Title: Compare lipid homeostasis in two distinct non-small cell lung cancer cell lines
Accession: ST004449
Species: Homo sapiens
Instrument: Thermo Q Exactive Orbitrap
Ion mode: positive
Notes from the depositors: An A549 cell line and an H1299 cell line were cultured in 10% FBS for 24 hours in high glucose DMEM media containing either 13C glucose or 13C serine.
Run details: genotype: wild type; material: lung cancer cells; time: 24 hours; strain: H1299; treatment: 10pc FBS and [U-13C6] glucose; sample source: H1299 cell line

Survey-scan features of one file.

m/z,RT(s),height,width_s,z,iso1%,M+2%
692.6018,827,3.1e5,10,-,-,-
767.6579,828,4.6e5,5,-,-,-
742.4671,828,3.7e5,4,2,128,-
792.5914,828,3.1e6,6,1,51,-
1554.1491,828,1.5e6,5,1,101,72
1512.1010,828,1.4e6,5,1,89,57
1625.2166,828,9.0e5,6,-,-,-
763.6360,828,8.3e5,5,1,53,-
1565.1833,828,6.5e5,5,-,-,-
1581.1602,828,5.8e5,8,-,-,-
551.5037,828,5.0e5,7,-,-,-
730.5571,828,4.8e5,4,-,-,-
913.6425,828,4.4e5,7,-,-,-
820.5963,828,3.1e5,4,-,-,-
751.5960,829,1.7e6,6,1,44,-
1596.1956,829,8.1e5,7,1,147,98
1569.1979,829,7.8e5,4,-,-,-
759.6231,829,7.5e5,4,-,-,-
1611.2441,829,5.8e5,7,-,-,-
540.5355,829,5.2e5,3,-,-,-
1567.1913,829,5.1e5,4,1,94,-
1609.2357,829,5.0e5,10,-,-,-
1637.2611,829,4.9e5,5,1,60,82
1604.2219,829,4.7e5,3,-,-,-
1561.1035,829,4.3e5,4,-,-,-
914.6472,829,4.2e5,5,1,63,-
1607.1752,829,4.0e5,3,-,-,-
1578.1482,829,9.7e5,5,1,70,53
762.6325,829,7.5e5,6,-,-,-
1630.2358,829,3.7e5,5,-,-,-
1528.1323,829,3.7e5,5,-,-,-
818.6281,830,3.0e6,5,-,-,-
748.5860,830,2.8e6,6,-,-,-
910.6332,830,7.0e5,5,-,-,-
750.5920,830,6.5e5,5,-,-,-
712.6084,830,4.6e5,5,-,-,-
819.6319,830,3.1e6,5,-,-,-
741.5540,830,1.4e6,5,-,-,-
723.5911,830,1.2e6,2,-,-,-
1610.2401,830,6.2e5,5,-,-,-
831.6723,830,5.8e5,3,-,-,-
754.6057,830,5.6e5,5,-,-,-
741.6520,830,5.1e5,3,-,-,-
1541.1198,830,5.0e5,5,-,-,-
756.6131,830,5.0e5,6,-,-,-
1013.3066,830,4.5e5,5,-,-,-
765.6440,830,4.3e5,7,-,-,-
630.5448,830,4.3e5,4,-,-,-
739.6455,830,4.2e5,3,-,-,-
1640.2683,830,3.5e5,3,-,-,-
1603.2214,830,3.4e5,8,-,-,-
724.5944,831,2.8e6,4,1,63,-
832.5833,831,1.7e6,6,1,58,-
753.6026,831,6.3e5,5,-,-,-
660.4319,831,6.0e5,4,-,-,-
761.6299,831,5.6e5,5,-,-,-
758.6208,831,5.4e5,4,-,-,-
676.5281,831,5.1e5,4,-,-,-
683.4844,831,4.4e5,5,-,-,-
732.6214,832,2.9e6,4,1,48,35
722.5875,832,1.3e6,5,-,-,-
773.6162,832,2.5e6,5,-,-,-
820.6199,832,1.1e6,10,-,-,-
825.6215,832,1.1e6,6,-,-,-
669.4373,832,1.0e6,6,2,68,-
857.6873,832,8.0e5,8,1,32,-
742.5571,832,6.3e5,5,-,-,-
627.5137,832,3.9e5,7,-,-,-
822.5839,832,3.1e5,3,-,-,-
1078.8367,832,3.1e5,6,-,-,-
798.6213,833,1.3e6,5,-,-,-
740.5522,833,7.2e5,4,-,-,-
972.7351,833,4.5e5,9,-,-,-
1012.3060,833,4.3e5,7,-,-,-
1014.3059,833,4.0e5,4,-,-,-
679.4709,833,4.0e5,5,-,-,-
889.6435,833,1.5e6,5,1,57,65
844.5857,833,1.0e6,6,1,59,45
818.5702,833,9.8e5,6,1,54,-
660.9338,833,4.3e5,6,-,-,-
780.5734,833,4.1e5,3,-,-,-
681.9792,833,3.0e5,4,-,-,-
824.6180,834,2.2e6,7,-,-,-
886.6332,834,1.7e6,6,1,62,53
827.6280,834,1.5e6,7,1,48,40
551.6322,834,1.3e6,13,1,36,-
778.5671,835,4.9e5,5,-,-,-
728.5508,835,3.2e5,5,-,-,-
727.6156,835,2.8e6,6,-,-,-
759.7148,835,1.2e6,12,1,27,-
826.6232,835,6.7e5,13,-,-,-
742.5731,835,6.0e5,5,1,65,-
794.6698,835,5.3e5,9,-,-,-
958.8714,835,4.1e5,6,-,-,-
756.5556,836,9.8e5,5,1,34,-
769.5949,836,8.8e5,5,-,-,-
858.5996,836,8.2e5,8,1,56,-
816.5528,836,6.4e5,5,1,53,-
970.7201,836,5.2e5,7,1,43,-
809.6198,836,5.0e5,12,-,-,-
